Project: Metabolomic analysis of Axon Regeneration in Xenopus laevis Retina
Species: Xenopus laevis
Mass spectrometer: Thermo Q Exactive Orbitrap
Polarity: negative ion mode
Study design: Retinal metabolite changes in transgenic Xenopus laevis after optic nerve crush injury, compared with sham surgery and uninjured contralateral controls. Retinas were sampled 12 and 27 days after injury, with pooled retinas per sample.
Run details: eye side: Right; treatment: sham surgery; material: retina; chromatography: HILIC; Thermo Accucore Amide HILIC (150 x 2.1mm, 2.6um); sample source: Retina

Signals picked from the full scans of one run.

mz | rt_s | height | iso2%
142.909 | 821 | 9.4e3 | -
194.988 | 821 | 8.2e3 | -
108.901 | 821 | 8.1e3 | -
258.819 | 821 | 8.0e3 | -
124.006 | 821 | 7.8e3 | -
107.993 | 821 | 7.2e3 | -
116.927 | 821 | 7.0e3 | -
172.867 | 821 | 6.8e3 | -
94.989 | 821 | 6.5e3 | -
330.964 | 821 | 6.1e3 | -
179.902 | 821 | 5.0e3 | -
152.883 | 821 | 4.8e3 | -
236.087 | 821 | 4.6e3 | -
228.994 | 821 | 4.5e3 | -
120.927 | 821 | 4.3e3 | -
89.023 | 821 | 3.9e3 | -
166.836 | 821 | 3.4e3 | -
137.008 | 821 | 3.4e3 | -
197.038 | 821 | 3.4e3 | -
325.185 | 821 | 2.7e3 | -
189.861 | 821 | 2.4e3 | -
256.822 | 824 | 7.6e3 | -
136.862 | 826 | 4.5e4 | -
180.973 | 826 | 4.3e4 | -
161.842 | 826 | 3.1e4 | -
127.000 | 826 | 2.6e4 | -
123.901 | 826 | 2.4e4 | -
248.961 | 826 | 2.1e4 | -
223.849 | 826 | 2.0e4 | -
136.861 | 826 | 1.6e4 | -
209.833 | 826 | 1.6e4 | -
164.839 | 826 | 1.4e4 | -
162.842 | 826 | 1.2e4 | -
119.946 | 826 | 1.0e4 | -
129.975 | 826 | 1.0e4 | -
421.227 | 826 | 9.9e3 | -
170.944 | 826 | 9.8e3 | -
316.948 | 826 | 9.5e3 | -
155.873 | 826 | 8.7e3 | -
262.976 | 826 | 8.3e3 | -
173.084 | 826 | 5.9e3 | -
219.855 | 831 | 1.5e4 | -
421.227 | 831 | 7.2e3 | -
207.836 | 832 | 4.7e4 | -
136.862 | 832 | 4.3e4 | -
259.816 | 832 | 4.1e4 | -
161.841 | 832 | 3.3e4 | -
441.682 | 832 | 2.6e4 | -
123.901 | 832 | 2.6e4 | -
439.685 | 832 | 2.3e4 | -
159.844 | 832 | 2.3e4 | -
443.679 | 832 | 2.2e4 | -
158.846 | 832 | 2.0e4 | -
136.861 | 832 | 1.8e4 | -
127.000 | 832 | 1.6e4 | -
223.849 | 832 | 1.5e4 | -
164.839 | 832 | 1.4e4 | -
437.688 | 832 | 1.3e4 | -
163.839 | 832 | 1.1e4 | -
140.912 | 832 | 1.1e4 | -
166.832 | 832 | 1.0e4 | -
182.022 | 832 | 1.0e4 | -
200.119 | 832 | 9.9e3 | -
125.899 | 832 | 9.6e3 | -
469.713 | 832 | 9.5e3 | -
467.716 | 832 | 9.1e3 | -
118.930 | 832 | 9.1e3 | -
108.901 | 832 | 9.0e3 | -
124.006 | 832 | 8.6e3 | -
116.927 | 832 | 8.6e3 | -
142.909 | 832 | 8.5e3 | -
135.970 | 832 | 8.3e3 | -
253.827 | 832 | 8.1e3 | -
186.103 | 832 | 8.0e3 | -
256.822 | 832 | 8.0e3 | -
258.819 | 832 | 7.9e3 | -
177.844 | 832 | 7.9e3 | -
129.975 | 832 | 7.6e3 | -
187.861 | 832 | 7.2e3 | -
125.898 | 832 | 7.1e3 | -
445.676 | 832 | 6.3e3 | -
170.870 | 832 | 5.7e3 | -
167.931 | 832 | 5.6e3 | -
169.873 | 832 | 5.4e3 | -
110.898 | 832 | 5.0e3 | -
146.965 | 832 | 4.4e3 | -
413.650 | 832 | 4.3e3 | -
179.902 | 832 | 4.3e3 | -
411.653 | 832 | 3.0e3 | -
434.579 | 832 | 2.6e3 | -
172.867 | 832 | 2.2e3 | -
134.894 | 833 | 1.1e4 | -
214.135 | 833 | 8.7e3 | -
84.950 | 834 | 4.1e4 | -
180.972 | 834 | 3.3e4 | -
82.971 | 834 | 3.2e4 | -
102.956 | 834 | 2.1e4 | -
381.160 | 834 | 2.0e4 | -
119.034 | 834 | 1.9e4 | -
248.961 | 834 | 1.7e4 | -
286.081 | 834 | 1.4e4 | -
162.842 | 834 | 1.3e4 | -
148.007 | 834 | 1.3e4 | -
119.946 | 834 | 1.1e4 | -
104.953 | 834 | 7.5e3 | -
166.915 | 834 | 6.3e3 | -
194.988 | 834 | 6.2e3 | -
195.805 | 834 | 6.1e3 | -
167.836 | 834 | 6.1e3 | -
153.868 | 834 | 6.0e3 | -
144.923 | 834 | 5.2e3 | -
197.038 | 834 | 4.8e3 | -
231.932 | 834 | 4.5e3 | -
278.073 | 834 | 3.5e3 | -
68.994 | 834 | 3.2e3 | -
209.061 | 834 | 3.0e3 | -
211.973 | 834 | 3.0e3 | -
231.071 | 834 | 2.9e3 | -
144.034 | 834 | 2.8e3 | -
422.231 | 834 | 2.3e3 | -
164.835 | 838 | 4.5e4 | -
92.006 | 838 | 3.1e4 | -
219.855 | 838 | 3.1e4 | -
180.972 | 838 | 2.3e4 | -
259.816 | 838 | 1.8e4 | -
161.841 | 838 | 1.7e4 | -
119.034 | 838 | 1.6e4 | -
94.924 | 838 | 1.6e4 | -
159.844 | 838 | 1.3e4 | -
93.007 | 838 | 1.1e4 | -
127.000 | 838 | 9.8e3 | -
200.805 | 838 | 9.7e3 | -
94.989 | 838 | 9.7e3 | -
158.846 | 838 | 9.1e3 | -
107.993 | 838 | 9.1e3 | -
96.959 | 838 | 2.4e3 | -
91.001 | 841 | 8.3e3 | -
130.956 | 841 | 2.3e3 | -
279.867 | 841 | 2.1e3 | -
84.950 | 842 | 3.6e4 | -
164.835 | 842 | 3.3e4 | -
92.006 | 842 | 2.1e4 | -
92.927 | 842 | 1.8e4 | -
93.007 | 842 | 7.6e3 | -
88.003 | 842 | 2.0e3 | -
441.682 | 844 | 1.4e4 | -
166.915 | 844 | 6.9e3 | -
195.805 | 844 | 3.9e3 | -
166.832 | 844 | 3.1e3 | -
134.865 | 845 | 4.7e4 | -
136.862 | 845 | 3.2e4 | -
180.972 | 845 | 2.9e4 | -
134.894 | 845 | 2.7e4 | -
164.836 | 845 | 2.7e4 | -
159.844 | 845 | 2.2e4 | -
127.000 | 845 | 1.6e4 | -
128.959 | 845 | 1.6e4 | -
248.961 | 845 | 1.3e4 | -
136.861 | 845 | 1.2e4 | -
190.894 | 845 | 9.5e3 | -
136.891 | 845 | 7.3e3 | -
138.859 | 845 | 6.3e3 | -
152.883 | 845 | 4.6e3 | -
471.710 | 845 | 3.3e3 | -
181.837 | 845 | 2.8e3 | -
422.230 | 845 | 2.2e3 | -
161.841 | 849 | 2.0e4 | -
209.833 | 849 | 1.2e4 | -
119.946 | 849 | 1.2e4 | -
164.839 | 849 | 1.1e4 | -
108.901 | 849 | 8.2e3 | -
135.970 | 849 | 7.7e3 | -
107.993 | 849 | 7.3e3 | -
158.846 | 849 | 6.9e3 | -
437.688 | 849 | 6.7e3 | -
256.822 | 849 | 4.1e3 | -
215.033 | 849 | 3.8e3 | -
127.896 | 849 | 3.0e3 | -
128.932 | 849 | 2.3e3 | -
188.897 | 850 | 2.1e4 | -
160.842 | 850 | 1.2e4 | -
168.912 | 850 | 5.6e3 | -
236.096 | 850 | 5.0e3 | -
155.865 | 850 | 4.6e3 | -
197.038 | 850 | 4.6e3 | -
282.067 | 850 | 2.7e3 | -
231.071 | 850 | 2.6e3 | -
172.842 | 850 | 2.2e3 | -
205.839 | 851 | 4.6e4 | -
92.927 | 851 | 4.0e4 | -
207.836 | 851 | 3.8e4 | -
128.959 | 851 | 3.5e4 | -
102.956 | 851 | 3.2e4 | -
164.836 | 851 | 2.8e4 | -
94.924 | 851 | 2.4e4 | -
381.160 | 851 | 2.3e4 | -
119.034 | 851 | 2.2e4 | -
93.007 | 851 | 2.1e4 | -
223.849 | 851 | 1.8e4 | -
94.989 | 851 | 1.8e4 | -
148.007 | 851 | 1.7e4 | -
140.912 | 851 | 1.5e4 | -
286.081 | 851 | 1.5e4 | -
182.022 | 851 | 1.5e4 | -
421.227 | 851 | 1.5e4 | -
158.990 | 851 | 1.4e4 | -
190.894 | 851 | 1.3e4 | -
214.135 | 851 | 1.3e4 | -
144.923 | 851 | 1.3e4 | -
116.927 | 851 | 1.3e4 | -
167.836 | 851 | 1.2e4 | -
118.000 | 851 | 1.2e4 | -
116.003 | 851 | 1.2e4 | -
186.103 | 851 | 1.1e4 | -
142.909 | 851 | 1.0e4 | -
200.119 | 851 | 1.0e4 | -
129.975 | 851 | 9.7e3 | -
124.006 | 851 | 9.2e3 | -
170.944 | 851 | 8.2e3 | -
173.084 | 851 | 8.1e3 | -
222.080 | 851 | 7.4e3 | -
194.988 | 851 | 7.3e3 | -
137.008 | 851 | 7.1e3 | -
250.112 | 851 | 6.8e3 | -
110.898 | 851 | 6.6e3 | -
146.965 | 851 | 6.6e3 | -
179.841 | 851 | 6.3e3 | -
166.834 | 851 | 5.8e3 | -
262.976 | 851 | 5.4e3 | -
135.894 | 851 | 5.2e3 | -
162.902 | 851 | 5.2e3 | -
144.034 | 851 | 5.0e3 | -
171.831 | 851 | 4.9e3 | -
184.019 | 851 | 4.3e3 | -
115.920 | 851 | 4.1e3 | -
126.935 | 851 | 3.9e3 | -
330.964 | 851 | 3.8e3 | -
115.003 | 851 | 3.5e3 | -
270.065 | 851 | 3.5e3 | -
242.002 | 851 | 3.4e3 | -
192.020 | 851 | 3.3e3 | -
192.891 | 851 | 3.0e3 | -
384.936 | 851 | 2.8e3 | -
238.093 | 851 | 2.7e3 | -
87.710 | 851 | 2.7e3 | -
284.081 | 851 | 2.6e3 | -
213.970 | 851 | 2.5e3 | -
132.899 | 851 | 2.5e3 | -
87.714 | 851 | 2.1e3 | -
789.409 | 852 | 2.8e3 | -
162.838 | 855 | 4.5e4 | -
160.841 | 855 | 4.4e4 | -
158.990 | 856 | 1.5e4 | -
221.852 | 857 | 3.5e4 | -
136.891 | 857 | 2.2e4 | -
144.923 | 857 | 2.1e4 | -
148.006 | 857 | 2.1e4 | -
164.835 | 857 | 1.7e4 | -
94.989 | 857 | 1.6e4 | -
142.909 | 857 | 1.3e4 | -
135.970 | 857 | 1.3e4 | -
219.097 | 857 | 1.0e4 | -
168.912 | 857 | 1.0e4 | -
240.005 | 857 | 9.0e3 | -
118.000 | 857 | 8.9e3 | -
197.038 | 857 | 7.7e3 | -
155.873 | 857 | 7.4e3 | -
70.945 | 857 | 7.0e3 | -
72.942 | 857 | 6.2e3 | -
211.973 | 857 | 6.1e3 | -
105.017 | 857 | 5.4e3 | -
163.988 | 857 | 4.8e3 | -
282.067 | 857 | 4.6e3 | -
311.169 | 857 | 4.1e3 | -
134.863 | 857 | 3.8e3 | -
182.988 | 857 | 3.3e3 | -
203.844 | 857 | 3.0e3 | -
129.018 | 857 | 2.8e3 | -
217.860 | 857 | 2.8e3 | -
252.109 | 857 | 2.6e3 | -
186.918 | 857 | 2.1e3 | -
240.929 | 857 | 2.1e3 | -
180.972 | 859 | 2.8e4 | -
188.897 | 859 | 2.4e4 | -
381.160 | 859 | 2.2e4 | 34
116.927 | 859 | 1.9e4 | -
190.894 | 859 | 1.7e4 | -
136.891 | 859 | 1.7e4 | -
182.022 | 859 | 1.7e4 | -
166.915 | 859 | 1.5e4 | -
167.836 | 859 | 1.5e4 | -
153.868 | 859 | 1.4e4 | -
186.103 | 859 | 1.3e4 | -
155.865 | 859 | 9.5e3 | -
280.070 | 859 | 8.6e3 | -
197.803 | 859 | 8.0e3 | -
194.988 | 859 | 7.9e3 | -
125.898 | 859 | 7.5e3 | -
262.976 | 859 | 6.9e3 | -
278.073 | 859 | 6.7e3 | -
199.035 | 859 | 6.2e3 | -
195.806 | 859 | 6.1e3 | -
230.007 | 859 | 6.1e3 | -
138.859 | 859 | 6.0e3 | -
110.898 | 859 | 5.6e3 | -
179.841 | 859 | 5.4e3 | -
264.935 | 859 | 5.3e3 | -
184.019 | 859 | 5.1e3 | -
158.938 | 859 | 4.7e3 | -
169.928 | 859 | 4.5e3 | -
162.902 | 859 | 4.4e3 | -
172.842 | 859 | 4.0e3 | -
156.056 | 859 | 3.5e3 | -
166.832 | 859 | 3.1e3 | -
265.148 | 859 | 3.0e3 | -
157.862 | 859 | 2.8e3 | -
287.085 | 859 | 2.8e3 | -
169.863 | 859 | 2.6e3 | -
126.904 | 859 | 2.4e3 | -
298.943 | 859 | 2.2e3 | -
223.799 | 859 | 2.2e3 | -
157.870 | 859 | 2.0e3 | -
207.836 | 860 | 3.7e4 | -
136.862 | 860 | 3.7e4 | -
219.855 | 860 | 3.6e4 | -
205.839 | 860 | 3.4e4 | -
140.912 | 860 | 1.8e4 | -
421.227 | 860 | 1.8e4 | -
223.849 | 860 | 1.6e4 | -
119.946 | 860 | 1.5e4 | -
136.861 | 860 | 1.4e4 | -
135.970 | 860 | 1.3e4 | -
214.135 | 860 | 1.2e4 | -
173.084 | 860 | 7.0e3 | -
150.886 | 860 | 4.9e3 | -
228.994 | 860 | 4.8e3 | -
171.831 | 860 | 4.0e3 | -
221.053 | 860 | 2.8e3 | -
164.835 | 861 | 2.1e4 | -
159.844 | 861 | 2.1e4 | -
123.901 | 861 | 2.0e4 | -
161.841 | 861 | 2.0e4 | -
259.816 | 861 | 2.0e4 | -
248.961 | 861 | 1.7e4 | -
162.842 | 861 | 1.4e4 | -
167.931 | 861 | 1.3e4 | -
441.682 | 861 | 9.8e3 | -
113.988 | 861 | 7.0e3 | -
170.944 | 861 | 5.7e3 | -
258.819 | 861 | 4.6e3 | -
169.873 | 861 | 4.3e3 | -
231.932 | 861 | 3.6e3 | -
127.000 | 862 | 1.8e4 | -
209.833 | 862 | 1.2e4 | -
169.833 | 862 | 1.2e4 | -
125.899 | 862 | 9.5e3 | -
146.965 | 862 | 8.8e3 | -
163.838 | 862 | 8.1e3 | -
236.096 | 862 | 7.2e3 | -
166.834 | 862 | 5.7e3 | -
238.932 | 862 | 5.7e3 | -
316.948 | 862 | 5.6e3 | -
152.883 | 862 | 5.0e3 | -
120.927 | 862 | 4.4e3 | -
150.941 | 862 | 4.3e3 | -
145.949 | 862 | 3.7e3 | -
384.936 | 862 | 3.2e3 | -
171.870 | 862 | 3.2e3 | -
172.941 | 862 | 3.1e3 | -
192.891 | 862 | 3.0e3 | -
306.919 | 862 | 2.7e3 | -
128.932 | 862 | 2.5e3 | -
221.842 | 862 | 2.4e3 | -
221.852 | 864 | 4.6e4 | -
92.927 | 864 | 4.5e4 | -
102.956 | 864 | 3.7e4 | -
180.972 | 864 | 3.6e4 | -
94.924 | 864 | 3.4e4 | -
119.034 | 864 | 3.1e4 | -
94.989 | 864 | 2.6e4 | -
107.993 | 864 | 2.3e4 | -
164.836 | 864 | 2.2e4 | -
116.003 | 864 | 1.6e4 | -
118.930 | 864 | 1.1e4 | -
137.008 | 864 | 8.5e3 | -
325.185 | 864 | 7.2e3 | -
222.080 | 864 | 6.8e3 | -
254.997 | 864 | 5.7e3 | -
126.979 | 864 | 4.8e3 | -
240.064 | 864 | 2.6e3 | -
102.956 | 869 | 7.2e3 | -
92.927 | 869 | 7.0e3 | -
162.838 | 870 | 4.3e4 | -
193.815 | 870 | 4.1e4 | -
92.006 | 870 | 3.2e4 | -
136.862 | 870 | 1.9e4 | -
91.002 | 870 | 1.8e4 | -
104.953 | 870 | 9.0e3 | -
223.849 | 870 | 7.8e3 | -
129.975 | 870 | 7.5e3 | -
